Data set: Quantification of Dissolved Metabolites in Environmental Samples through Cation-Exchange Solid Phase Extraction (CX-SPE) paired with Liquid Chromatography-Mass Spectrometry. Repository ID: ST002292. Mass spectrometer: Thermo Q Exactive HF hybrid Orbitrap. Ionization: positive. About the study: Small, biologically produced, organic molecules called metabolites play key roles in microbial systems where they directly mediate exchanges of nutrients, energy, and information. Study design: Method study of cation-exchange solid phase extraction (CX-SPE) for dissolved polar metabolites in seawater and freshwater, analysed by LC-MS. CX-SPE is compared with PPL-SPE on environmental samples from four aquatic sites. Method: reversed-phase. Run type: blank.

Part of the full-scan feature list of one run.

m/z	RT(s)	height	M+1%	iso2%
292.092	294	1.1e5	-	-
152.059	294	1.0e5	-	-
226.160	294	9.1e4	-	-
222.505	294	8.3e4	-	-
221.092	294	7.2e4	-	-
300.096	294	7.1e4	-	-
283.065	294	6.9e4	-	-
122.089	294	4.1e5	12	-
296.052	294	1.9e5	-	-
399.144	294	1.7e5	29	-
148.552	294	1.4e5	-	-
183.115	294	1.1e5	-	-
143.066	294	1.0e5	-	-
153.051	294	8.3e4	-	-
298.050	294	6.8e4	-	-
151.556	294	4.6e5	10	-
150.552	294	2.5e5	-	-
237.083	294	2.4e5	-	-
200.076	294	2.1e5	25	-
317.075	294	1.4e5	-	-
140.107	294	1.3e5	-	-
130.542	294	1.3e5	-	-
137.112	294	1.2e5	-	-
483.097	294	1.1e5	-	-
152.071	294	8.4e4	-	-
301.102	295	3.2e5	10	-
440.171	295	2.2e5	41	-
220.589	295	1.9e5	-	-
163.579	295	1.6e5	-	-
132.078	295	1.1e5	-	-
342.129	295	1.1e5	-	-
266.058	295	9.6e4	-	-
159.041	295	8.5e4	-	-
390.034	295	1.1e5	-	-
264.048	295	7.5e4	-	-
123.097	295	8.9e4	-	-
166.592	295	7.1e4	-	-
222.506	296	9.1e4	-	-
150.085	296	8.4e4	-	-
372.250	296	7.6e4	-	-
193.131	296	4.7e5	10	-
172.146	296	2.2e5	-	-
344.244	296	1.7e5	30	-
234.158	296	9.8e4	-	-
178.550	296	9.0e4	-	-
229.073	296	8.2e4	-	-
188.564	296	3.8e5	-	-
273.127	296	3.1e5	-	-
334.202	296	2.5e5	24	-
326.085	296	2.3e5	17	-
186.091	296	1.4e5	-	-
127.112	296	1.4e5	-	-
137.988	296	1.2e5	-	-
218.081	296	9.1e4	-	-
250.051	297	1.8e5	-	-
278.212	297	9.7e4	-	-
245.096	297	7.0e4	-	-
174.538	297	7.8e4	-	-
141.107	297	7.3e4	-	-
274.202	297	1.2e5	-	-
300.069	297	6.7e4	-	-
313.141	298	1.1e5	-	-
153.091	298	3.1e5	12	-
292.227	298	2.2e5	26	-
209.154	298	6.7e4	-	-
298.144	298	1.7e5	20	-
188.165	299	1.2e5	-	-
178.086	299	7.9e4	-	-
149.060	299	1.3e5	-	-
206.082	299	8.9e4	-	-
169.544	300	1.2e5	-	-
250.087	301	1.8e5	15	-
177.091	302	1.3e5	-	-
240.196	302	2.5e5	17	-
354.285	303	3.3e5	19	-
143.073	303	6.9e4	-	-
188.564	303	4.0e5	-	-
329.194	303	2.3e5	16	-
352.270	303	7.0e4	-	-
326.254	304	4.4e5	18	-
225.196	304	1.1e5	-	-
324.239	304	1.8e5	17	-
393.180	304	8.5e4	-	-
164.067	304	3.5e5	-	-
344.244	304	7.8e4	-	-
288.196	305	1.3e5	-	-
622.365	305	7.6e4	-	-
195.065	306	2.3e5	-	-
163.076	306	1.8e5	-	-
342.080	306	1.1e5	-	-
270.149	306	8.0e4	-	-
230.085	307	1.7e5	-	-
312.160	307	6.8e4	-	-
268.086	307	5.1e5	11	-
171.102	307	4.7e5	10	-
309.113	307	3.3e5	16	-
125.096	307	2.0e5	-	-
241.088	307	1.0e5	-	-
189.112	307	4.8e5	12	-
175.573	307	4.6e5	13	-
221.060	307	4.2e5	12	-
284.058	307	1.4e5	-	-
211.094	307	8.0e4	-	-
180.033	307	7.2e4	-	-
152.017	308	2.0e5	-	-
162.092	308	4.5e5	9	-
188.564	309	3.8e5	-	-
213.160	309	2.6e5	-	-
192.066	310	2.0e5	-	-
188.564	310	4.5e5	-	-
212.165	310	2.0e5	15	-
164.107	311	1.7e5	-	-
133.101	311	8.1e4	-	-
168.138	312	1.1e5	-	-
161.060	312	1.1e5	-	-
344.096	312	8.5e4	-	-
231.077	312	9.4e4	-	-
236.181	313	5.1e5	25	-
227.176	313	4.2e5	27	-
147.044	313	7.4e4	-	-
344.244	313	8.2e4	-	-
188.564	314	4.5e5	-	-
324.123	314	1.6e5	26	-
231.048	314	1.3e5	-	-
161.565	314	1.2e5	-	-
214.180	314	1.6e5	-	-
198.059	315	1.9e5	-	-
222.076	315	1.0e5	-	-
191.107	315	8.3e4	-	-
147.062	315	1.1e5	-	-
179.107	316	3.7e5	12	-
350.083	316	3.5e5	23	-
192.066	316	1.5e5	-	-
252.091	316	1.0e5	-	-
211.079	316	4.1e5	12	-
188.564	316	3.7e5	-	-
316.155	316	8.5e4	-	-
167.576	316	8.4e4	-	-
184.133	317	1.8e5	-	-
175.075	317	8.0e4	-	-
240.196	317	4.9e5	18	-
202.144	317	1.2e5	-	-
300.160	317	6.9e4	-	-
222.505	317	6.7e4	-	-
238.180	318	1.3e5	-	-
288.196	318	2.6e5	20	-
191.070	318	8.1e4	-	-
150.085	319	2.9e5	-	-
153.033	319	9.3e4	-	-
211.097	319	3.1e5	12	-
256.155	319	1.7e5	-	-
105.034	320	1.4e5	-	-
165.091	320	9.0e4	-	-
224.554	320	9.5e4	-	-
350.083	320	3.8e5	21	-
245.067	320	1.3e5	31	-
344.096	320	1.2e5	-	-
248.165	320	8.2e4	-	-
177.091	321	1.2e5	-	-
300.112	321	1.1e5	-	-
202.180	321	5.0e5	9	-
304.227	321	3.9e5	20	-
121.101	321	1.5e5	-	-
159.578	321	1.4e5	-	-
221.060	321	8.4e4	-	-
228.102	321	8.3e4	-	-
181.122	321	8.0e4	-	-
235.076	322	1.2e5	-	-
342.116	322	8.9e4	-	-
363.238	323	9.2e4	-	-
123.097	323	8.4e4	-	-
463.230	323	6.7e4	-	-
302.212	323	1.9e5	25	-
162.091	324	1.1e5	-	-
302.115	324	1.1e5	-	-
192.102	324	7.1e4	-	-
192.066	324	1.1e5	-	-
292.227	325	1.6e5	-	-
236.222	325	1.1e5	-	-
191.164	325	2.2e5	-	-
213.146	325	1.5e5	-	-
174.055	325	7.1e4	-	-
227.070	326	1.5e5	-	-
373.234	326	4.2e5	23	-
176.554	326	2.6e5	-	-
111.021	326	4.0e5	-	-
353.124	326	3.4e5	21	10
344.096	327	9.5e4	-	-
145.065	327	7.1e4	-	-
266.175	327	1.6e5	19	-
210.113	327	9.4e4	-	-
342.116	328	9.5e4	-	-
188.128	328	7.5e4	-	-
186.092	329	7.3e4	-	-
200.107	329	1.3e5	-	-
244.134	329	9.5e4	-	-
188.564	329	4.1e5	-	-
185.558	330	1.1e5	-	-
329.081	330	8.5e4	-	-
155.053	330	6.8e4	-	-
